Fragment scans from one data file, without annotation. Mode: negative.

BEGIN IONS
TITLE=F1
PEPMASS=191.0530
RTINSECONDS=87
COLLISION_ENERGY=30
57.0327 4
85.0268 28
87.0061 31
102.9459 25
111.0059 100
129.0160 5
146.8956 4
146.9355 6
162.8899 3
191.0532 50
END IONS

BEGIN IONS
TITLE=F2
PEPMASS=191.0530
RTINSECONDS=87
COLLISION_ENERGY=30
85.0268 32
87.0059 27
102.9460 32
111.0058 75
127.0373 4
129.0160 4
146.8960 6
146.9353 7
162.8905 7
191.0532 100
END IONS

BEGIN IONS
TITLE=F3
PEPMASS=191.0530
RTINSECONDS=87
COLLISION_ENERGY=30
57.0322 4
85.0268 28
87.0061 23
102.9458 41
111.0058 54
129.0163 5
146.8957 8
146.9356 7
162.8898 7
191.0533 100
END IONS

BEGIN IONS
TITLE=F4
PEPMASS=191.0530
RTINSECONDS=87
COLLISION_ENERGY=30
85.0268 41
87.0060 31
87.9227 9
102.9460 78
111.0059 92
129.0165 7
146.8958 19
146.9355 19
162.8900 20
191.0534 100
END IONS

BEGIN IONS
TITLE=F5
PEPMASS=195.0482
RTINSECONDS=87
133.0116 100
135.0267 10
142.9958 26
145.0112 9
146.0428 15
165.0372 13
173.0063 19
179.0535 41
191.0532 14
195.0482 19
END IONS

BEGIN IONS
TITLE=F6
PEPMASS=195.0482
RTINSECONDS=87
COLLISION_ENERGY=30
59.0118 14
71.0115 11
75.0060 79
85.0267 15
87.0061 8
99.0064 8
129.0160 55
130.9894 11
159.0267 22
195.0483 100
END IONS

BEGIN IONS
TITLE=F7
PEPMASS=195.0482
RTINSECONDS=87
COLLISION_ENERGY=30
75.0062 86
85.0267 14
87.0065 13
92.9263 19
99.0060 14
129.0158 39
130.9896 18
159.0273 21
195.0480 100
END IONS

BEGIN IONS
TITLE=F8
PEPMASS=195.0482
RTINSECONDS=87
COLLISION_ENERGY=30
75.0062 70
92.9264 21
129.0159 47
130.9891 22
195.0484 100
END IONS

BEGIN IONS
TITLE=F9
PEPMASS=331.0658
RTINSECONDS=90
331.0659 100
END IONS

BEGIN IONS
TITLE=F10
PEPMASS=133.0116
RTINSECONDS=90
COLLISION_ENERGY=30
71.0115 65
72.9905 10
89.0218 5
96.8573 3
115.0007 100
133.0113 17
END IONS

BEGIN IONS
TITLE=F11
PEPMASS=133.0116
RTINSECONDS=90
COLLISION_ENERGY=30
71.0115 77
72.9903 10
89.0217 7
115.0007 100
133.0115 17
END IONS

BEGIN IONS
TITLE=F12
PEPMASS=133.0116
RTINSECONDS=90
128.0320 1
129.0162 1
133.0117 100
END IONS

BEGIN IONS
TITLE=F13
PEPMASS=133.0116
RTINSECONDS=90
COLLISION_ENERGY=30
71.0115 67
72.9909 10
89.0215 6
96.8633 3
115.0007 100
133.0109 19
END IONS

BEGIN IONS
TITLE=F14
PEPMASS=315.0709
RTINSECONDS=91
315.0709 100
END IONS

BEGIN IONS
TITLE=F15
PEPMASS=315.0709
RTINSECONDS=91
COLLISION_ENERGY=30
153.0162 100
315.0687 74
END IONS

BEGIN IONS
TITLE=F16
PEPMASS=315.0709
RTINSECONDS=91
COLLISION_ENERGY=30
135.0271 62
135.0422 37
153.0164 100
315.0692 54
END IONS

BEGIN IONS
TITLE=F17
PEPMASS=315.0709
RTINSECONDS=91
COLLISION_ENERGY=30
72.3722 49
96.8607 100
135.0270 74
END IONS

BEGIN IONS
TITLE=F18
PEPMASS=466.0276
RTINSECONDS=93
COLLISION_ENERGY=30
300.9968 64
457.0201 100
466.0262 49
END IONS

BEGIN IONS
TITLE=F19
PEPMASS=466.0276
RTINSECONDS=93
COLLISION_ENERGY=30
96.8592 78
275.0170 64
300.9969 98
457.0209 100
END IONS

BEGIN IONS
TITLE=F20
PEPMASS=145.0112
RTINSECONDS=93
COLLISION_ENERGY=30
72.3918 65
96.8623 100
115.9177 73
END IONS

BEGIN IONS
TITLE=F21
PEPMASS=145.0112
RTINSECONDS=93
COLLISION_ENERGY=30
115.9173 100
END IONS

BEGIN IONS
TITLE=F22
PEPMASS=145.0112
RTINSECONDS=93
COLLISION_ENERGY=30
72.7996 78
96.8617 92
115.9179 100
END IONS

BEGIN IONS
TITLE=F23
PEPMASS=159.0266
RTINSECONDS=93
155.0320 8
159.0268 100
END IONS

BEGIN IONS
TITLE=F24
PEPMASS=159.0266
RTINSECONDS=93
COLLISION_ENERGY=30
86.9912 7
96.8617 3
97.0266 4
102.9859 54
113.0213 7
114.9858 3
115.0371 4
130.9807 100
141.0168 5
159.0268 12
END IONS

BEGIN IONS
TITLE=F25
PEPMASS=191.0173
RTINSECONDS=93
155.0320 2
159.0268 23
160.0300 1
173.0423 36
174.0462 2
177.0372 19
178.0420 1
187.0211 1
191.0173 100
END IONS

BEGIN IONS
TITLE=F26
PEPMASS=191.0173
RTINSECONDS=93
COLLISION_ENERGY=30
57.0326 5
85.0268 38
87.0060 33
102.9460 33
111.0058 100
129.0159 6
146.8957 6
146.9355 8
162.8901 8
191.0179 8
END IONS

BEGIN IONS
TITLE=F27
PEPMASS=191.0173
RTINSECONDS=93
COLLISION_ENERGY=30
57.0324 4
85.0268 29
87.0060 32
102.9460 40
111.0058 100
129.0160 6
146.8951 7
146.9352 11
162.8899 9
191.0173 10
END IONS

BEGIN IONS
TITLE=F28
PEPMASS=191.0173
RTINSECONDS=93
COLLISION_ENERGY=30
57.0326 10
85.0269 56
87.0061 41
102.9459 65
111.0057 100
127.0373 7
146.8952 9
146.9356 18
162.8899 13
191.0181 11
END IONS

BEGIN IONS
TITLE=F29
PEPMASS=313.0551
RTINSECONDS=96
313.0555 100
END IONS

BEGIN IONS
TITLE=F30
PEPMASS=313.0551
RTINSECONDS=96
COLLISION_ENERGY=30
109.0265 100
135.0271 59
151.0370 57
END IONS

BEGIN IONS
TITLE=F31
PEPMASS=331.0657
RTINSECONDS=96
331.0660 100
END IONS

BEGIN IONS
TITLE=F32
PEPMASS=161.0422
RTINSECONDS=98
161.0424 100
END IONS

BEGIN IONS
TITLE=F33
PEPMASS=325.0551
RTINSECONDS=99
325.0551 100
END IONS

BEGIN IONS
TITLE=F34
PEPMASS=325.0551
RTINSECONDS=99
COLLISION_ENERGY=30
93.0319 15
96.8594 18
111.0423 9
125.0209 22
168.0034 13
169.0109 100
325.0547 23
END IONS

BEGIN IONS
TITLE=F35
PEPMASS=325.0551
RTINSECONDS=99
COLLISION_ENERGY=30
125.0218 35
169.0108 91
325.0536 100
END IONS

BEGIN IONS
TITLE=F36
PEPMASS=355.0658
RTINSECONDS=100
355.0659 100
END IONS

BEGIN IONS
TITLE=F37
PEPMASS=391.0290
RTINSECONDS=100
325.0551 80
326.0590 8
327.0597 1
355.0659 100
356.0686 11
357.0719 2
369.0454 22
370.0496 4
391.0293 79
END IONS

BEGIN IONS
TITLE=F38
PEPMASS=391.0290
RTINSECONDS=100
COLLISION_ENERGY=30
391.0267 100
END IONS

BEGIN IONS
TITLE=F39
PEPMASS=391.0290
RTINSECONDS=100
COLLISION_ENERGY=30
96.8606 28
391.0267 100
END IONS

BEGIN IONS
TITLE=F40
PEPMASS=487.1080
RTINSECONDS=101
487.1086 100
END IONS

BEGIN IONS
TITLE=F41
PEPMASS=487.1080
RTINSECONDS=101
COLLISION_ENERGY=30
169.0110 100
487.1087 40
END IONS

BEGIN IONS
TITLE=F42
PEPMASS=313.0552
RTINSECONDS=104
311.0761 3
313.0554 100
END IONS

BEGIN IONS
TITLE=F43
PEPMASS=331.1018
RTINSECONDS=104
311.0761 2
315.0710 100
316.0736 13
317.0764 2
331.1019 38
END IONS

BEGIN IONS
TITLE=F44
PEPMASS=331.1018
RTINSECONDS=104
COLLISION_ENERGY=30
72.3757 54
96.8629 88
153.0159 100
168.0395 92
END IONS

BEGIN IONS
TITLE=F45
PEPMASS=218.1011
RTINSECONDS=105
218.1012 100
END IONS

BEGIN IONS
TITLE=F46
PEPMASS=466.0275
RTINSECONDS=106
357.0808 12
358.0838 1
466.0279 100
END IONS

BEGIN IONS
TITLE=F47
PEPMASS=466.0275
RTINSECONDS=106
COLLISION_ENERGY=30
466.0251 100
END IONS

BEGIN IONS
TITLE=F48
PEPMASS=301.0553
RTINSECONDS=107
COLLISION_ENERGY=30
96.8567 24
96.8635 27
168.0026 53
301.0529 100
END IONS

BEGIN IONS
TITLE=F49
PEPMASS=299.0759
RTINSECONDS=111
299.0759 100
END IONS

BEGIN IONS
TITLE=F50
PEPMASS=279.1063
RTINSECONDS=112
279.1067 100
END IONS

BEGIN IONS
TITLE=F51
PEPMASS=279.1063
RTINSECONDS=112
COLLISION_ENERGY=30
72.5793 68
96.8585 100
END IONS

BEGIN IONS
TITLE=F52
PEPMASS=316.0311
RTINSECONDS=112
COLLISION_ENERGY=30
72.8881 5
96.8569 6
123.0057 9
125.0213 9
166.9957 6
169.0112 20
275.0189 5
300.9959 14
307.0269 5
316.0304 100
END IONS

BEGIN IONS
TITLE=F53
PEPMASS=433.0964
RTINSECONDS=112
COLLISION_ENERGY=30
72.8832 19
96.8625 28
168.0031 97
433.0958 100
END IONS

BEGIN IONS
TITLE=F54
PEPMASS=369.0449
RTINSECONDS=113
209.0277 9
369.0453 100
END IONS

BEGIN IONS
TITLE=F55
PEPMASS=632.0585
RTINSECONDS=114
632.0587 100
END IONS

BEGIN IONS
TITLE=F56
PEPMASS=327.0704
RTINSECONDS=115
327.0706 100
END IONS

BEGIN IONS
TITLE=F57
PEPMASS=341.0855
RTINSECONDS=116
341.0859 100
END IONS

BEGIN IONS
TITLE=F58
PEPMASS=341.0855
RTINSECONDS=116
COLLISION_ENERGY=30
59.0118 65
71.0114 56
89.0219 77
179.0325 100
203.0327 58
END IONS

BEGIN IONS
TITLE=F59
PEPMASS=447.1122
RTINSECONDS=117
353.0866 24
354.0887 3
357.0808 11
358.0867 2
443.1169 4
447.1125 100
END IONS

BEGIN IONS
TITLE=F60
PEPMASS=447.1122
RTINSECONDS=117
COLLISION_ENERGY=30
96.8581 57
152.0087 64
447.1123 100
END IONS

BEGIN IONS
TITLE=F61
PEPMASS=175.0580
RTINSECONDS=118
175.0580 100
END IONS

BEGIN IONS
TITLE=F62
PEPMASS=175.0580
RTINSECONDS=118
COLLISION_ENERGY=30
85.0632 24
87.0061 100
87.0425 6
113.0579 17
118.9632 19
146.9581 89
175.0580 36
END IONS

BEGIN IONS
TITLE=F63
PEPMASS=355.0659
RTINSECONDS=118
355.0662 100
END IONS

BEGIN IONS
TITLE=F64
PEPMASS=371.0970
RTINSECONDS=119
371.0963 100
END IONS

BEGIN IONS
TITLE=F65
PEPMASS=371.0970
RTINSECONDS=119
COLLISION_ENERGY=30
163.0368 87
209.0275 100
END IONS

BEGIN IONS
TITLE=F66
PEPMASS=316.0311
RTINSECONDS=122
315.0253 3
316.0312 100
END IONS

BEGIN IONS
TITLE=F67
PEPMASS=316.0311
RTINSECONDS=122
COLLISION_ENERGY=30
123.0058 9
125.0211 10
169.0109 19
211.0216 7
300.9982 17
307.0237 10
316.0298 100
END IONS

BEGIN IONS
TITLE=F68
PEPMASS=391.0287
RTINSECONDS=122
295.0450 10
296.0479 1
297.0605 100
298.0633 12
299.0755 8
301.0541 3
391.0295 47
END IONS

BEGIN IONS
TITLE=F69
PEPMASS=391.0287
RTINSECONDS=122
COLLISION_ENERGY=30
73.0589 14
96.8597 19
275.0174 15
300.9965 36
391.0270 100
END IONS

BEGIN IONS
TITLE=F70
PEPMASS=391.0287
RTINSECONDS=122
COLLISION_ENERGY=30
72.4241 58
96.8600 100
391.0276 47
END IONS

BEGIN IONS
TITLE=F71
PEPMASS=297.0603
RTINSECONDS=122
251.0533 1
295.0450 10
297.0603 100
END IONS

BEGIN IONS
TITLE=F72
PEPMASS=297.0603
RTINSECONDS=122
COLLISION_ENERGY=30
75.0062 8
135.0270 100
179.0319 6
END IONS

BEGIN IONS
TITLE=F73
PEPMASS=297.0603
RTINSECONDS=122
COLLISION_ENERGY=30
75.0065 10
96.8603 11
135.0270 100
END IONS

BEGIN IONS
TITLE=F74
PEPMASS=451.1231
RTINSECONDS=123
451.1232 100
END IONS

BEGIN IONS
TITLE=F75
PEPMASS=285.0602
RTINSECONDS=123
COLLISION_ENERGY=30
96.8613 100
108.0184 51
152.0084 59
153.0160 28
285.0608 63
END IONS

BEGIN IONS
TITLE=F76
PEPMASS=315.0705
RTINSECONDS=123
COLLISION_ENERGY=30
109.0266 89
153.0162 100
315.0701 43
END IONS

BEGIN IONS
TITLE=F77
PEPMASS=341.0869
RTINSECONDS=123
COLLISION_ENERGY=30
59.0117 59
71.0113 78
89.0219 76
119.0474 58
135.0420 62
163.0375 100
179.0322 73
END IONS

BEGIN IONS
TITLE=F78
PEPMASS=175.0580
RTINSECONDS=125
175.0582 100
END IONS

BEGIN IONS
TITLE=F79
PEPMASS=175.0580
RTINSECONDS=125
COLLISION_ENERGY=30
73.0269 4
85.0631 58
101.0217 100
113.0578 25
118.9632 12
146.9581 52
175.0582 43
END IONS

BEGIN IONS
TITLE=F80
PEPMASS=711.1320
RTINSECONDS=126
377.0469 96
378.0506 12
379.0520 4
452.9950 5
453.9819 42
454.9895 100
455.9931 24
456.9903 10
711.1324 89
END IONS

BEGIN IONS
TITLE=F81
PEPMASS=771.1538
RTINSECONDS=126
377.0469 40
378.0506 5
379.0520 1
452.9950 2
453.9819 17
454.9895 41
455.9931 10
456.9903 4
771.1544 100
END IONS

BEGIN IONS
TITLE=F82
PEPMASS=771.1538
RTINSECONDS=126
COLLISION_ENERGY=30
72.6305 56
96.8606 100
END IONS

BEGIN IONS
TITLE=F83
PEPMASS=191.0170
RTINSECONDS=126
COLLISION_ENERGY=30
57.0325 10
85.0268 79
87.0059 31
87.9230 5
102.9460 43
111.0058 100
129.0156 6
146.9356 11
162.8906 6
191.0170 13
END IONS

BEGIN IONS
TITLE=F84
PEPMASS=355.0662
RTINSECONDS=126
143.0321 1
191.0170 14
192.0196 1
209.0275 1
355.0663 100
END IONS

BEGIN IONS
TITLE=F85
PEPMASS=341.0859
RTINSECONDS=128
341.0862 100
END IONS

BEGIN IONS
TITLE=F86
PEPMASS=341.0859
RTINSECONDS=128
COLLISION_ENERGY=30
71.0116 18
73.0586 20
96.8604 29
135.0415 18
161.0210 100
163.0368 21
341.0850 17
END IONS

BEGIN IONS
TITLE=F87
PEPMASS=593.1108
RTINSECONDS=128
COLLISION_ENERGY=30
72.3515 69
96.8606 100
133.0261 37
END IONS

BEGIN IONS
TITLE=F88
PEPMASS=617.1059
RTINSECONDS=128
617.1031 100
END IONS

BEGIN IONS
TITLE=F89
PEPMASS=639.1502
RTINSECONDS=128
135.0271 6
251.0534 1
295.0459 5
297.0605 100
298.0626 14
299.0634 2
396.9835 2
593.1112 4
END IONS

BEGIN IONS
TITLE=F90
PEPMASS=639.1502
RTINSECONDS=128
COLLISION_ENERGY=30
72.1765 47
72.1808 32
96.8581 100
END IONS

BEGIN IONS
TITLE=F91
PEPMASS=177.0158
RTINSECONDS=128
135.0271 100
136.0296 3
177.0158 13
END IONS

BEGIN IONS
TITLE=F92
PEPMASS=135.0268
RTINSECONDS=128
135.0271 100
END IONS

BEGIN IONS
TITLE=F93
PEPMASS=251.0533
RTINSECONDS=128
135.0271 100
136.0296 3
177.0158 13
178.0192 1
251.0533 18
END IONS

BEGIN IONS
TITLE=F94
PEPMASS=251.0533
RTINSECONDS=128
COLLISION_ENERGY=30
96.8580 53
135.0416 40
149.0209 100
177.0522 80
179.0320 48
END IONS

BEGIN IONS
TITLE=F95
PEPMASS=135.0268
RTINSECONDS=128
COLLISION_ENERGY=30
59.0117 10
72.9905 16
75.0063 100
89.0218 8
96.8589 13
135.0267 23
END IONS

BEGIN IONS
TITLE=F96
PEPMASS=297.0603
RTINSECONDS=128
135.0271 6
177.0158 1
241.0323 1
251.0533 1
295.0459 5
297.0603 100
END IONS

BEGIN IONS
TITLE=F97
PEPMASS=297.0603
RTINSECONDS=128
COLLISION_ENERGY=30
59.0115 2
75.0062 7
89.0218 2
135.0270 100
161.0219 3
179.0316 3
297.0580 2
END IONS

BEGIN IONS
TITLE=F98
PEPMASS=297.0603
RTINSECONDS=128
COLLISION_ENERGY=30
75.0061 9
135.0269 100
179.0312 5
END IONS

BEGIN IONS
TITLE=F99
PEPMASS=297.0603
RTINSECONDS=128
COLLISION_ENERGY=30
75.0060 7
89.0217 2
96.8617 2
135.0269 100
161.0210 3
179.0312 4
297.0591 2
END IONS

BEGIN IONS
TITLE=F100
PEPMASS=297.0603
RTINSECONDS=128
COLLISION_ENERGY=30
72.7338 13
96.8588 18
135.0269 100
END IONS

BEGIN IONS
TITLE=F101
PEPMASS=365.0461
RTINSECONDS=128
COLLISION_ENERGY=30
96.8614 46
201.0148 53
319.0408 100
END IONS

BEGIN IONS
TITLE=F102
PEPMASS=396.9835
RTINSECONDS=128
135.0271 6
251.0534 1
295.0459 5
297.0605 100
298.0626 14
299.0634 2
396.9835 2
END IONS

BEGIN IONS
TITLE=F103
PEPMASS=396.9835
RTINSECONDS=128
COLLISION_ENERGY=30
72.1896 96
96.8575 100
116.9258 64
END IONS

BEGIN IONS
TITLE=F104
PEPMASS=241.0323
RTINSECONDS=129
135.0271 100
136.0296 3
241.0323 8
END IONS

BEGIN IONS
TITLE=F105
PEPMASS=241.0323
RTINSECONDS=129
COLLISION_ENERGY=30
125.0215 27
169.0110 74
241.0336 100
END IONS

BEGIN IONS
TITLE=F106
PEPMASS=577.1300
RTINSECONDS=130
577.1299 100
END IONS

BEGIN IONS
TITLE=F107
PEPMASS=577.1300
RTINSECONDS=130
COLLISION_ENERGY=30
96.8595 100
407.0748 86
END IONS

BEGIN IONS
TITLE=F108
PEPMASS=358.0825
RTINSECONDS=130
357.0795 100
358.0829 10
END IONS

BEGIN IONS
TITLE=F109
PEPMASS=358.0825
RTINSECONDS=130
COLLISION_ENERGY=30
72.6160 47
96.8586 100
END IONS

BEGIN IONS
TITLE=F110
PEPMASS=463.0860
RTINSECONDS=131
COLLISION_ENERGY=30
96.8627 55
175.0222 100
END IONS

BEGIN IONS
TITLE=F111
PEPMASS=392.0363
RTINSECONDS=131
392.0366 100
END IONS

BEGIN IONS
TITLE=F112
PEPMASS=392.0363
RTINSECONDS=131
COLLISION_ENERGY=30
96.8591 84
169.0105 84
300.9980 55
316.0293 93
392.0355 100
END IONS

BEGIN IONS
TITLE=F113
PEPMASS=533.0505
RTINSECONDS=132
533.0507 100
END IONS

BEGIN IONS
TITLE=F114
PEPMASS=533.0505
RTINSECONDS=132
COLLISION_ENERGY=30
96.8570 100
96.8640 72
END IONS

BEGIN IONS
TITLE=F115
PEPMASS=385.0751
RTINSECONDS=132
385.0755 100
END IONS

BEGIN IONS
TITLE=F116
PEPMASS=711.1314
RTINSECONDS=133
355.0665 100
356.0682 16
357.0709 2
377.0460 1
711.1326 1
END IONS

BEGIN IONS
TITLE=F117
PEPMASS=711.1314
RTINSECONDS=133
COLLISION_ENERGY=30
72.2652 38
96.8587 100
END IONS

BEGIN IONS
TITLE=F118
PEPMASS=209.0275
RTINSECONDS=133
209.0275 100
END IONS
